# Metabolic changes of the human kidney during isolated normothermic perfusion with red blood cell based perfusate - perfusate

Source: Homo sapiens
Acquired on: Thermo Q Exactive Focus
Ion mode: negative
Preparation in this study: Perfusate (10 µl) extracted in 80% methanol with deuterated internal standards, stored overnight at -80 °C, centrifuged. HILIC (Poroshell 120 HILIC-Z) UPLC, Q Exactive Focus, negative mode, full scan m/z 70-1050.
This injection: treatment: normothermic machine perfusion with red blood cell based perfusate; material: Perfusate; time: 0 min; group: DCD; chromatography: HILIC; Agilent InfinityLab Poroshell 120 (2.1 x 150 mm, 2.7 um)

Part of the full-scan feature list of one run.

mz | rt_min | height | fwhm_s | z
74.033 | 7.35 | 3.7e4 | 107 | -
163.840 | 7.37 | 1.4e5 | 53 | -
104.021 | 7.39 | 4.1e4 | 65 | -
297.079 | 7.39 | 5.2e4 | 45 | -
276.077 | 7.41 | 1.8e5 | 48 | -
167.837 | 7.42 | 1.0e5 | 49 | -
382.954 | 7.42 | 6.3e4 | 39 | -
373.061 | 7.43 | 7.4e4 | 39 | -
457.136 | 7.43 | 5.7e4 | 29 | -
284.117 | 7.43 | 4.0e4 | 27 | -
181.061 | 7.45 | 6.9e4 | 22 | -
278.076 | 7.46 | 7.3e4 | 42 | -
304.977 | 7.47 | 4.1e4 | 46 | -
282.033 | 7.47 | 5.5e4 | 40 | -
319.006 | 7.50 | 8.1e4 | 33 | -
190.859 | 7.51 | 7.9e4 | 106 | -
127.001 | 7.52 | 2.3e5 | 76 | -
463.093 | 7.52 | 5.7e4 | 34 | -
71.014 | 7.54 | 2.0e5 | 23 | -
448.131 | 7.54 | 3.8e4 | 41 | -
219.034 | 7.54 | 3.1e4 | 17 | -
332.083 | 7.55 | 1.0e5 | 69 | -
283.029 | 7.56 | 2.0e5 | 47 | -
237.014 | 7.56 | 3.2e4 | 42 | -
192.856 | 7.56 | 6.0e4 | 95 | -
217.878 | 7.56 | 3.6e4 | 103 | -
140.986 | 7.57 | 7.7e4 | 110 | -
107.015 | 7.58 | 3.7e4 | 63 | -
346.025 | 7.59 | 8.2e4 | 38 | -
71.014 | 7.60 | 1.9e5 | 3 | -
218.033 | 7.60 | 1.5e5 | 45 | -
116.972 | 7.60 | 5.0e4 | 89 | -
105.017 | 7.61 | 7.5e4 | 82 | -
118.999 | 7.62 | 3.2e4 | 9 | -
473.094 | 7.62 | 3.6e4 | 22 | -
194.856 | 7.63 | 3.4e4 | 74 | -
153.017 | 7.65 | 6.3e4 | 49 | -
232.105 | 7.65 | 3.6e4 | 29 | -
71.014 | 7.67 | 2.3e5 | 4 | -
151.026 | 7.70 | 6.5e4 | 186 | -
71.014 | 7.71 | 2.4e5 | 3 | -
276.986 | 7.71 | 5.9e4 | 38 | -
162.049 | 7.72 | 8.3e4 | 45 | -
279.981 | 7.73 | 1.1e5 | 47 | -
224.073 | 7.73 | 1.1e5 | 46 | -
374.149 | 7.73 | 8.1e4 | 28 | -
71.014 | 7.75 | 2.6e5 | 3 | -
366.108 | 7.75 | 2.3e5 | 27 | -
181.008 | 7.75 | 3.4e4 | 9 | -
368.108 | 7.76 | 1.2e5 | 29 | -
214.047 | 7.76 | 4.4e4 | 127 | -
547.168 | 7.76 | 3.7e4 | 22 | -
286.025 | 7.78 | 5.6e4 | 40 | -
149.045 | 7.79 | 1.7e5 | 57 | -
360.122 | 7.79 | 8.5e4 | 31 | -
371.126 | 7.79 | 5.1e4 | 3 | -
119.070 | 7.80 | 3.8e4 | 9 | -
71.014 | 7.81 | 2.6e5 | 3 | -
105.989 | 7.81 | 3.4e4 | 103 | -
124.066 | 7.82 | 6.4e4 | 53 | -
205.052 | 7.83 | 8.9e4 | 49 | -
261.059 | 7.84 | 8.0e4 | 40 | -
247.124 | 7.84 | 4.3e4 | 43 | -
119.000 | 7.84 | 3.6e4 | 14 | -
264.072 | 7.84 | 1.9e5 | 42 | -
381.101 | 7.84 | 3.6e4 | 34 | -
249.095 | 7.85 | 2.1e5 | 43 | -
366.163 | 7.86 | 6.2e4 | 35 | -
287.082 | 7.87 | 4.4e4 | 12 | -
102.028 | 7.87 | 3.9e4 | 27 | -
185.093 | 7.88 | 7.4e4 | 59 | -
114.028 | 7.88 | 4.1e4 | 45 | -
159.939 | 7.89 | 1.4e5 | 138 | -
181.138 | 7.90 | 5.1e4 | 2 | -
178.944 | 7.90 | 3.4e4 | 39 | -
181.006 | 7.91 | 5.6e4 | 11 | -
118.927 | 7.91 | 4.4e4 | 38 | -
158.910 | 7.91 | 3.3e4 | 30 | -
559.185 | 7.92 | 3.6e4 | 13 | -
125.900 | 7.92 | 3.1e4 | 4 | -
376.164 | 7.93 | 1.4e5 | 28 | -
321.080 | 7.93 | 1.3e5 | 45 | 1
181.136 | 7.93 | 6.1e4 | 2 | -
125.024 | 7.93 | 5.7e4 | 47 | -
375.168 | 7.93 | 3.8e4 | 17 | -
119.069 | 7.93 | 3.6e4 | 6 | -
239.030 | 7.93 | 4.8e4 | 39 | -
168.089 | 7.93 | 3.5e4 | 22 | -
348.104 | 7.93 | 3.1e4 | 22 | -
267.072 | 7.94 | 5.0e4 | 32 | -
287.081 | 7.94 | 4.9e4 | 6 | -
286.047 | 7.94 | 3.6e4 | 11 | -
169.025 | 7.97 | 4.8e4 | 12 | -
144.038 | 7.97 | 4.7e4 | 51 | -
125.900 | 7.97 | 3.4e4 | 6 | -
245.114 | 7.97 | 3.0e4 | 40 | -
207.139 | 7.98 | 3.1e4 | 140 | -
119.000 | 7.99 | 3.9e4 | 24 | -
167.083 | 8.00 | 4.0e4 | 35 | -
117.049 | 8.00 | 3.1e4 | 47 | -
165.005 | 8.01 | 2.1e5 | 19 | -
230.016 | 8.01 | 1.1e5 | 13 | -
251.998 | 8.01 | 3.0e4 | 16 | -
335.049 | 8.01 | 9.5e4 | 9 | 1
166.013 | 8.01 | 7.3e4 | 15 | -
266.946 | 8.01 | 4.8e4 | 13 | -
347.083 | 8.01 | 3.3e4 | 6 | -
276.131 | 8.01 | 3.3e4 | 19 | -
549.183 | 8.01 | 3.2e4 | 22 | -
168.018 | 8.02 | 4.3e4 | 14 | -
71.014 | 8.03 | 2.6e5 | 4 | -
182.032 | 8.03 | 1.6e5 | 17 | -
85.029 | 8.04 | 7.8e4 | 63 | -
125.900 | 8.04 | 4.5e4 | 5 | -
131.035 | 8.05 | 1.9e5 | 60 | -
71.014 | 8.06 | 2.5e5 | 2 | -
189.003 | 8.07 | 2.9e4 | 15 | -
168.024 | 8.07 | 1.7e5 | 15 | -
123.902 | 8.07 | 1.3e5 | 75 | -
349.099 | 8.08 | 1.5e5 | 16 | -
243.045 | 8.08 | 3.2e4 | 24 | -
125.899 | 8.08 | 3.8e4 | 4 | -
249.024 | 8.09 | 2.9e4 | 11 | -
120.035 | 8.10 | 1.3e5 | 205 | -
286.047 | 8.10 | 3.8e4 | 19 | -
345.077 | 8.10 | 2.9e4 | 14 | -
181.008 | 8.11 | 7.2e4 | 8 | -
181.004 | 8.11 | 8.0e4 | 5 | -
270.063 | 8.11 | 4.3e4 | 32 | -
72.993 | 8.12 | 3.5e4 | 28 | -
204.056 | 8.12 | 3.1e4 | 46 | -
156.912 | 8.12 | 6.4e4 | 76 | -
237.061 | 8.12 | 3.1e4 | 26 | -
181.006 | 8.13 | 1.2e5 | 11 | -
267.091 | 8.13 | 6.3e4 | 26 | -
71.014 | 8.14 | 2.5e5 | 2 | -
147.946 | 8.14 | 3.4e4 | 23 | -
216.963 | 8.14 | 3.1e4 | 18 | -
257.087 | 8.15 | 4.9e4 | 15 | -
75.009 | 8.15 | 1.3e5 | 27 | -
206.072 | 8.15 | 5.9e4 | 36 | -
125.900 | 8.15 | 4.8e4 | 6 | -
207.068 | 8.16 | 2.0e5 | 37 | -
306.993 | 8.16 | 1.2e5 | 43 | -
272.106 | 8.16 | 1.0e5 | 25 | 1
216.961 | 8.16 | 3.4e4 | 12 | -
159.886 | 8.17 | 3.2e4 | 22 | -
285.056 | 8.18 | 3.5e4 | 7 | -
284.049 | 8.19 | 1.6e5 | 75 | -
364.154 | 8.19 | 6.9e4 | 20 | -
125.900 | 8.19 | 4.9e4 | 4 | -
362.138 | 8.19 | 4.4e4 | 28 | -
217.134 | 8.19 | 3.2e4 | 23 | -
137.035 | 8.21 | 8.9e4 | 129 | -
164.064 | 8.21 | 4.3e4 | 23 | -
383.116 | 8.21 | 3.1e4 | 21 | -
263.074 | 8.21 | 2.3e5 | 36 | -
245.064 | 8.21 | 3.1e4 | 2 | -
203.053 | 8.22 | 2.5e5 | 35 | -
184.079 | 8.22 | 4.7e4 | 27 | -
346.149 | 8.22 | 4.2e4 | 29 | -
323.095 | 8.24 | 1.7e5 | 33 | -
385.132 | 8.24 | 4.8e4 | 17 | -
328.124 | 8.24 | 2.0e5 | 13 | -
468.157 | 8.24 | 9.5e4 | 32 | -
292.114 | 8.24 | 3.6e4 | 8 | -
116.035 | 8.25 | 4.2e4 | 17 | -
326.108 | 8.25 | 3.4e4 | 11 | -
278.092 | 8.25 | 1.8e5 | 43 | -
229.119 | 8.25 | 1.6e5 | 13 | 1
399.127 | 8.25 | 8.1e4 | 28 | -
125.900 | 8.25 | 4.3e4 | 3 | -
295.064 | 8.25 | 3.7e4 | 16 | -
175.025 | 8.25 | 2.9e4 | 6 | -
181.007 | 8.28 | 1.3e5 | 2 | -
150.017 | 8.28 | 4.8e4 | 8 | -
71.014 | 8.29 | 1.9e5 | 2 | -
249.061 | 8.29 | 6.3e4 | 8 | -
140.986 | 8.29 | 5.0e4 | 10 | -
264.078 | 8.29 | 3.0e4 | 9 | -
299.007 | 8.29 | 1.3e5 | 37 | -
243.096 | 8.29 | 1.0e5 | 30 | -
332.095 | 8.29 | 8.1e4 | 6 | -
181.135 | 8.30 | 1.3e5 | 3 | -
185.993 | 8.30 | 5.6e4 | 6 | -
138.860 | 8.30 | 4.7e4 | 111 | -
210.038 | 8.30 | 2.2e5 | 7 | -
279.059 | 8.30 | 1.1e5 | 5 | -
315.142 | 8.30 | 4.3e4 | 8 | -
305.996 | 8.30 | 3.3e4 | 35 | -
416.123 | 8.30 | 3.1e4 | 6 | -
329.128 | 8.30 | 3.0e4 | 7 | -
129.032 | 8.31 | 6.4e4 | 8 | -
257.078 | 8.31 | 3.4e4 | 5 | -
181.007 | 8.32 | 1.2e5 | 2 | -
191.031 | 8.32 | 4.6e4 | 8 | -
228.960 | 8.32 | 3.7e4 | 6 | -
125.900 | 8.32 | 3.5e4 | 3 | -
415.120 | 8.32 | 1.8e5 | 8 | -
71.014 | 8.33 | 1.8e5 | 3 | -
280.092 | 8.33 | 5.8e4 | 41 | -
213.012 | 8.33 | 5.4e4 | 8 | -
119.069 | 8.34 | 4.0e4 | 9 | -
151.026 | 8.35 | 5.2e4 | 5 | -
375.058 | 8.37 | 5.7e4 | 45 | -
374.143 | 8.37 | 4.2e4 | 15 | -
279.002 | 8.37 | 3.2e4 | 12 | -
281.997 | 8.38 | 7.1e4 | 19 | -
165.075 | 8.38 | 5.1e4 | 18 | -
119.001 | 8.39 | 3.3e4 | 5 | -
125.900 | 8.39 | 4.7e4 | 9 | -
561.201 | 8.40 | 8.3e4 | 19 | -
127.076 | 8.40 | 6.1e4 | 8 | -
560.205 | 8.40 | 4.9e4 | 18 | -
336.081 | 8.40 | 2.9e4 | 12 | -
215.129 | 8.40 | 5.5e4 | 8 | -
209.063 | 8.40 | 4.7e4 | 22 | -
229.070 | 8.41 | 3.3e4 | 18 | -
365.119 | 8.42 | 1.8e5 | 9 | 1
284.981 | 8.42 | 9.0e4 | 9 | -
432.136 | 8.42 | 5.7e4 | 43 | -
71.014 | 8.42 | 1.4e5 | 5 | -
472.142 | 8.42 | 7.1e4 | 9 | -
267.059 | 8.43 | 8.0e4 | 7 | -
286.047 | 8.43 | 3.2e4 | 13 | -
450.146 | 8.45 | 4.1e4 | 30 | -
107.015 | 8.45 | 3.5e4 | 76 | -
312.165 | 8.45 | 3.2e4 | 25 | -
162.893 | 8.45 | 3.0e4 | 39 | -
475.110 | 8.49 | 4.1e4 | 17 | -
125.900 | 8.50 | 4.6e4 | 3 | -
71.014 | 8.51 | 8.5e4 | 3 | -
476.143 | 8.52 | 3.7e4 | 46 | -
181.138 | 8.53 | 4.9e4 | 1 | -
125.900 | 8.54 | 4.1e4 | 4 | -
305.100 | 8.56 | 7.1e4 | 30 | -
397.132 | 8.57 | 3.8e4 | 17 | -
181.138 | 8.59 | 3.5e4 | 4 | -
191.031 | 8.60 | 5.5e4 | 6 | -
173.045 | 8.61 | 5.6e4 | 10 | -
346.992 | 8.62 | 3.3e4 | 9 | -
129.019 | 8.64 | 8.2e4 | 4 | -
187.072 | 8.66 | 1.5e5 | 20 | -
131.090 | 8.66 | 9.7e4 | 20 | -
171.077 | 8.67 | 4.7e4 | 31 | -
348.040 | 8.68 | 5.6e4 | 26 | -
119.069 | 8.68 | 3.8e4 | 12 | -
286.048 | 8.69 | 3.2e4 | 11 | -
384.970 | 8.69 | 2.9e4 | 19 | -
213.004 | 8.71 | 4.0e4 | 73 | -
283.029 | 8.72 | 3.0e4 | 33 | -
186.017 | 8.73 | 3.3e4 | 26 | -
140.986 | 8.73 | 8.8e4 | 33 | -
248.052 | 8.74 | 5.4e4 | 6 | -
125.900 | 8.74 | 4.1e4 | 12 | -
207.038 | 8.74 | 3.4e4 | 10 | -
270.034 | 8.75 | 8.1e4 | 6 | -
119.001 | 8.76 | 3.3e4 | 15 | -
96.986 | 8.78 | 6.2e4 | 2 | -
180.956 | 8.80 | 3.6e4 | 63 | -
96.986 | 8.84 | 5.5e4 | 3 | -
230.016 | 8.84 | 3.0e4 | 25 | -
119.070 | 8.85 | 2.9e4 | 2 | -
125.900 | 8.86 | 3.7e4 | 3 | -
203.082 | 8.88 | 1.9e5 | 14 | -
201.113 | 8.88 | 4.9e4 | 14 | -
153.992 | 8.88 | 4.8e4 | 240 | -
96.986 | 8.88 | 5.6e4 | 11 | -
119.000 | 8.91 | 3.6e4 | 24 | -
362.016 | 8.91 | 6.7e4 | 16 | -
125.900 | 8.91 | 3.6e4 | 5 | -
310.114 | 8.94 | 2.6e5 | 13 | 1
308.098 | 8.95 | 1.2e5 | 13 | 1
140.986 | 8.95 | 8.1e4 | 5 | -
191.031 | 8.96 | 5.7e4 | 11 | -
227.960 | 8.96 | 1.1e5 | 13 | -
213.012 | 8.96 | 5.2e4 | 13 | -
415.121 | 8.97 | 4.0e4 | 11 | -
123.027 | 8.99 | 3.9e4 | 67 | -
359.095 | 9.03 | 3.2e4 | 21 | -
169.834 | 9.04 | 3.8e4 | 27 | -
306.130 | 9.05 | 4.1e4 | 30 | -
125.900 | 9.05 | 3.4e4 | 12 | -
154.965 | 9.08 | 2.2e5 | 13 | -
167.837 | 9.08 | 3.7e4 | 26 | -
140.986 | 9.10 | 9.9e4 | 11 | -
119.069 | 9.10 | 4.0e4 | 24 | -
216.880 | 9.10 | 3.6e4 | 18 | -
192.856 | 9.12 | 5.4e4 | 25 | -
119.070 | 9.13 | 3.3e4 | 3 | -
190.859 | 9.14 | 7.8e4 | 23 | -
217.878 | 9.14 | 5.0e4 | 24 | -
140.986 | 9.16 | 1.0e5 | 4 | -
243.899 | 9.16 | 9.4e4 | 21 | -
243.135 | 9.17 | 6.3e4 | 46 | -
245.894 | 9.17 | 3.9e4 | 17 | -
125.900 | 9.18 | 2.9e4 | 8 | -
214.021 | 9.20 | 4.1e4 | 65 | -
140.986 | 9.22 | 9.4e4 | 2 | -
119.000 | 9.22 | 3.8e4 | 9 | -
114.019 | 9.24 | 3.6e4 | 99 | -
119.070 | 9.24 | 3.4e4 | 5 | -
140.986 | 9.26 | 9.9e4 | 6 | -
367.135 | 9.27 | 4.5e4 | 12 | -
119.001 | 9.28 | 3.9e4 | 5 | -
209.041 | 9.28 | 3.8e4 | 29 | -
186.060 | 9.30 | 8.6e4 | 14 | -
141.067 | 9.31 | 6.4e4 | 15 | -
227.960 | 9.31 | 3.9e4 | 15 | -
292.115 | 9.36 | 1.0e5 | 30 | -
270.034 | 9.36 | 6.8e4 | 17 | -
288.986 | 9.36 | 3.4e4 | 59 | -
119.000 | 9.43 | 4.0e4 | 9 | -
218.103 | 9.43 | 2.9e4 | 45 | -
180.066 | 9.50 | 2.5e5 | 16 | -
328.124 | 9.51 | 5.0e4 | 43 | -
332.084 | 9.52 | 2.3e5 | 96 | -
119.069 | 9.54 | 4.1e4 | 11 | -
229.119 | 9.56 | 2.4e5 | 43 | -
98.967 | 9.56 | 7.0e4 | 137 | -
130.957 | 9.56 | 3.1e4 | 68 | -
128.004 | 9.58 | 3.0e4 | 36 | -
119.000 | 9.60 | 4.4e4 | 4 | -
187.097 | 9.61 | 2.5e5 | 11 | 1
91.003 | 9.61 | 4.8e4 | 57 | -
140.986 | 9.62 | 9.6e4 | 7 | -
333.087 | 9.65 | 3.1e4 | 14 | -
157.976 | 9.65 | 5.3e4 | 77 | -
103.040 | 9.67 | 1.4e5 | 193 | -
114.056 | 9.67 | 2.5e5 | 16 | -
119.001 | 9.69 | 4.3e4 | 12 | -
213.012 | 9.70 | 5.5e4 | 46 | -
140.986 | 9.73 | 8.1e4 | 2 | -
154.947 | 9.73 | 4.8e4 | 95 | -
119.947 | 9.73 | 3.6e4 | 51 | -
171.077 | 9.74 | 3.1e4 | 15 | -
224.096 | 9.75 | 6.5e4 | 158 | -
158.989 | 9.75 | 3.2e4 | 64 | -
140.986 | 9.76 | 8.8e4 | 4 | -
347.996 | 9.76 | 2.9e4 | 17 | -
96.986 | 9.77 | 4.9e4 | 22 | -
119.069 | 9.77 | 4.4e4 | 27 | -
209.004 | 9.79 | 2.9e4 | 37 | -
176.983 | 9.82 | 7.6e4 | 97 | -
220.971 | 9.82 | 7.0e4 | 82 | -
119.070 | 9.82 | 3.7e4 | 3 | -
173.957 | 9.83 | 4.0e4 | 49 | -
151.040 | 9.83 | 3.8e4 | 277 | -
346.992 | 9.84 | 2.6e5 | 17 | -
101.981 | 9.84 | 4.2e4 | 38 | -
362.016 | 9.87 | 3.3e4 | 11 | -
141.061 | 9.89 | 3.2e4 | 26 | -
143.021 | 9.90 | 1.1e5 | 79 | -
223.020 | 9.93 | 1.5e5 | 41 | -
189.997 | 9.94 | 9.0e4 | 16 | -
392.042 | 9.94 | 3.7e4 | 54 | -
332.047 | 9.94 | 3.2e4 | 39 | -
232.979 | 9.95 | 7.4e4 | 88 | -
450.085 | 9.95 | 5.3e4 | 39 | -
147.049 | 9.96 | 1.1e5 | 75 | -
181.009 | 9.96 | 7.6e4 | 81 | -
149.045 | 9.96 | 4.1e4 | 59 | -
116.035 | 9.97 | 6.8e4 | 68 | -
135.030 | 9.98 | 1.2e5 | 11 | -
144.975 | 9.98 | 3.1e4 | 81 | -
143.991 | 9.98 | 4.3e4 | 45 | -
160.061 | 10.01 | 7.3e4 | 95 | -
428.102 | 10.02 | 1.5e5 | 95 | -
236.971 | 10.02 | 1.3e5 | 64 | -
135.030 | 10.04 | 1.3e5 | 2 | -
187.072 | 10.05 | 1.1e5 | 36 | -
159.077 | 10.06 | 5.6e4 | 4 | -
119.000 | 10.06 | 4.4e4 | 4 | -
235.973 | 10.06 | 1.9e5 | 66 | -
217.003 | 10.06 | 1.0e5 | 57 | -
135.030 | 10.07 | 1.3e5 | 2 | -
96.986 | 10.09 | 4.0e4 | 2 | -
172.061 | 10.10 | 3.0e4 | 76 | -
135.030 | 10.11 | 1.3e5 | 3 | -
119.001 | 10.11 | 4.3e4 | 9 | -
124.025 | 10.11 | 3.6e4 | 22 | -
140.986 | 10.12 | 4.9e4 | 2 | -
119.069 | 10.15 | 4.6e4 | 7 | -
201.025 | 10.15 | 7.5e4 | 54 | -
135.030 | 10.19 | 1.3e5 | 8 | -
171.066 | 10.22 | 1.9e5 | 26 | -
158.046 | 10.22 | 1.2e5 | 69 | -
304.078 | 10.23 | 6.2e4 | 118 | -
96.986 | 10.25 | 4.6e4 | 23 | -
119.069 | 10.27 | 4.7e4 | 17 | -
127.076 | 10.28 | 2.9e4 | 36 | -
119.000 | 10.31 | 5.0e4 | 11 | -
154.965 | 10.32 | 2.5e5 | 12 | -
122.033 | 10.32 | 3.9e4 | 12 | -
248.989 | 10.32 | 3.0e4 | 72 | -
304.981 | 10.33 | 3.5e4 | 27 | -
368.081 | 10.35 | 1.8e5 | 116 | -
201.113 | 10.35 | 3.6e4 | 26 | -
135.030 | 10.36 | 1.4e5 | 3 | -
123.988 | 10.39 | 6.9e4 | 142 | -
